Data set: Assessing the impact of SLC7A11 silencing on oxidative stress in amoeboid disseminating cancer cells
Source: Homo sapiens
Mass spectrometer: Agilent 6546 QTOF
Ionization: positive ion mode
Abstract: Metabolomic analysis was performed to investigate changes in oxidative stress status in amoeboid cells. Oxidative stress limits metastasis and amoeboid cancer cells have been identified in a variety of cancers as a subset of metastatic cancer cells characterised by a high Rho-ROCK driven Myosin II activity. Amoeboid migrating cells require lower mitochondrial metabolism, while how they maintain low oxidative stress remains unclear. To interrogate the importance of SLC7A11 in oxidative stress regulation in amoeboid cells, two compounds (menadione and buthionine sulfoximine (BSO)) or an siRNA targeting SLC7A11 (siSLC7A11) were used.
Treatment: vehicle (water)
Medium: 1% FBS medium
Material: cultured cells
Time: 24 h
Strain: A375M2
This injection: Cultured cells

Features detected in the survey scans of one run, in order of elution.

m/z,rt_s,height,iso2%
654.769,285,5.6e3,-
331.996,288,2.7e4,-
353.977,288,1.3e4,-
140.068,288,1.1e4,-
360.938,288,8.4e3,-
382.919,288,6.3e3,-
404.903,288,5.4e3,-
340.269,290,1.6e4,-
123.055,290,1.1e4,-
348.069,290,7.8e3,-
434.844,291,1.8e4,-
664.113,291,5.5e3,-
110.975,292,2.2e4,-
214.927,292,1.6e4,-
290.960,292,1.5e4,-
200.929,292,1.5e4,-
126.936,292,1.2e4,-
113.008,292,1.2e4,-
100.990,292,1.1e4,-
219.017,292,9.8e3,-
310.953,292,7.2e3,-
218.910,292,6.0e3,-
312.942,292,6.0e3,-
626.771,292,5.9e3,-
236.909,292,5.7e3,-
174.991,292,5.6e3,-
304.949,293,3.6e4,-
326.930,293,2.6e4,-
288.971,293,2.1e4,25
128.985,293,2.0e4,-
202.924,293,1.9e4,-
348.912,293,1.8e4,-
342.896,293,1.3e4,-
456.826,293,1.3e4,-
140.950,293,1.3e4,-
135.002,293,9.8e3,-
610.806,293,9.4e3,-
262.965,293,8.1e3,-
405.844,293,5.7e3,-
240.999,293,5.6e3,-
328.907,293,5.6e3,-
235.118,294,1.1e4,-
240.921,294,7.2e3,-
281.123,295,2.4e4,-
195.112,297,1.4e4,-
565.928,297,8.5e3,-
375.976,297,7.4e3,-
427.912,297,6.9e3,-
326.918,297,6.6e3,-
154.034,297,6.1e3,-
389.965,298,2.9e4,-
134.044,298,1.4e4,-
411.946,298,1.3e4,-
220.018,298,1.2e4,-
170.012,298,1.1e4,-
406.852,298,7.6e3,-
258.144,298,7.4e3,-
198.962,298,6.2e3,-
109.991,299,7.1e3,-
214.011,299,5.6e3,-
210.131,299,5.6e3,-
396.894,300,1.0e4,-
272.170,301,7.2e3,-
102.925,305,2.9e4,-
176.979,305,6.6e3,-
129.138,305,6.6e3,-
626.772,305,6.2e3,-
298.869,306,6.9e3,-
212.879,307,6.3e3,-
396.885,308,7.9e3,-
226.897,309,7.1e3,-
632.788,313,7.3e3,-
566.844,314,1.5e4,-
230.890,315,1.1e4,-
372.870,315,1.0e4,-
160.982,315,5.9e3,-
368.875,316,2.0e4,-
110.975,317,3.0e4,-
376.892,317,2.6e4,-
374.903,317,1.8e4,-
314.950,317,9.1e3,36
136.024,317,8.4e3,-
354.886,317,7.0e3,-
154.965,318,2.4e4,-
270.975,318,8.2e3,-
352.909,320,2.0e4,-
102.054,322,2.9e4,-
150.056,323,3.6e4,-
374.915,323,8.9e3,-
172.040,323,6.1e3,-
412.861,324,3.1e4,-
352.898,324,7.4e3,-
394.851,324,6.4e3,-
105.000,324,6.3e3,-
139.024,324,5.9e3,-
588.823,325,1.0e4,-
396.890,325,7.3e3,-
363.968,325,7.2e3,-
428.828,327,2.6e4,-
180.929,328,1.9e4,-
241.078,328,7.6e3,-
552.855,329,9.0e3,-
109.942,333,6.1e3,-
296.916,333,6.0e3,-
198.940,334,3.1e4,-
118.947,335,6.9e3,-
410.817,335,6.3e3,-
255.133,336,1.2e4,-
226.154,336,9.2e3,-
590.802,336,8.8e3,-
209.137,336,7.1e3,-
340.270,337,1.8e4,-
235.118,338,9.2e3,-
510.826,338,7.0e3,-
214.927,341,1.6e4,-
274.040,341,7.5e3,-
492.977,341,5.9e3,-
304.988,341,5.7e3,-
273.163,342,2.1e4,-
414.839,343,1.4e4,-
302.891,343,1.2e4,-
198.036,343,1.1e4,-
449.003,343,1.0e4,-
640.941,343,8.7e3,-
449.014,343,7.9e3,-
464.979,344,3.3e4,12
470.994,344,7.5e3,-
134.044,344,6.2e3,-
450.991,345,9.5e3,-
273.038,346,2.6e4,-
486.959,346,1.2e4,-
389.964,346,7.5e3,-
444.800,346,6.6e3,-
152.037,347,2.4e4,13
662.927,347,5.8e3,-
662.919,348,5.7e3,-
273.062,349,1.1e4,-
451.001,349,5.5e3,-
121.050,350,1.8e4,-
275.045,350,7.3e3,-
195.112,352,6.6e3,-
214.927,353,1.5e4,-
117.931,353,1.0e4,-
196.916,355,1.0e4,-
104.052,356,2.3e4,-
590.802,358,7.8e3,-
922.006,361,1.2e4,-
396.884,361,7.5e3,-
230.980,363,6.1e3,-
215.015,364,3.6e4,-
406.944,364,2.3e4,-
139.002,364,6.4e3,-
604.796,364,5.5e3,-
111.007,365,8.8e3,-
396.892,365,7.9e3,-
582.907,365,7.1e3,-
428.925,366,8.3e3,-
198.962,366,6.5e3,-
348.069,367,7.7e3,-
236.997,367,6.9e3,-
352.934,368,7.7e3,-
145.049,369,6.4e3,-
102.054,370,2.0e4,-
100.039,370,1.0e4,-
590.959,370,8.8e3,-
239.042,370,5.9e3,-
173.091,371,9.5e3,-
401.008,371,7.4e3,-
399.019,371,6.8e3,-
414.996,372,2.6e4,-
205.125,372,7.5e3,-
169.097,373,2.4e4,-
239.033,373,1.1e4,-
252.072,373,1.1e4,-
436.977,373,1.1e4,-
481.042,373,6.0e3,-
127.086,374,9.7e3,-
451.147,374,7.2e3,-
465.981,374,5.5e3,-
341.110,375,1.1e4,-
489.095,375,5.5e3,-
257.056,376,6.8e3,-
502.926,376,6.4e3,-
127.050,377,6.4e3,-
253.065,377,6.2e3,-
275.035,378,7.1e3,-
662.921,379,5.4e3,-
289.027,380,8.6e3,-
198.961,381,6.1e3,-
239.966,385,1.3e4,-
278.906,385,1.3e4,-
450.810,385,8.6e3,-
200.937,387,7.7e3,-
210.131,387,7.2e3,-
273.162,388,1.7e4,-
150.054,390,1.5e4,-
126.127,390,6.8e3,-
123.055,392,2.8e4,-
396.883,392,6.4e3,-
484.275,393,7.3e3,-
